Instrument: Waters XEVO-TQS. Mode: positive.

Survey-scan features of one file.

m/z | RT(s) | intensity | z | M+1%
415.158 | 41 | 1.3e8 | - | -
415.222 | 41 | 1.3e8 | - | -
415.030 | 41 | 1.3e8 | - | -
550.736 | 44 | 1.3e8 | - | -
575.123 | 44 | 1.3e8 | - | -
575.315 | 44 | 1.3e8 | - | -
452.414 | 44 | 1.3e8 | - | -
473.986 | 44 | 1.3e8 | - | -
474.050 | 44 | 1.3e8 | - | -
474.114 | 44 | 1.3e8 | - | -
474.178 | 44 | 1.3e8 | - | -
474.242 | 44 | 1.3e8 | - | -
473.922 | 44 | 1.3e8 | - | -
472.578 | 44 | 1.3e8 | - | -
473.602 | 44 | 1.3e8 | - | -
473.666 | 44 | 1.3e8 | - | -
473.730 | 44 | 1.3e8 | - | -
473.794 | 44 | 1.3e8 | - | -
473.858 | 44 | 1.3e8 | - | -
452.350 | 44 | 1.3e8 | - | -
474.306 | 44 | 1.3e8 | - | -
551.184 | 44 | 1.3e8 | - | -
551.248 | 44 | 1.3e8 | - | -
474.370 | 44 | 1.3e8 | - | -
474.434 | 44 | 1.3e8 | - | -
547.087 | 44 | 1.1e8 | - | -
474.498 | 44 | 9.7e7 | - | -
474.562 | 44 | 7.3e7 | - | -
548.751 | 47 | 1.3e8 | - | -
548.815 | 47 | 1.3e8 | - | -
548.943 | 47 | 1.3e8 | - | -
549.007 | 47 | 1.3e8 | - | -
549.199 | 47 | 1.3e8 | - | -
549.327 | 47 | 1.3e8 | - | -
549.391 | 47 | 1.3e8 | - | -
549.455 | 47 | 1.3e8 | - | -
549.583 | 47 | 1.3e8 | - | -
549.647 | 47 | 1.3e8 | - | -
548.879 | 47 | 1.3e8 | - | -
549.711 | 47 | 1.3e8 | - | -
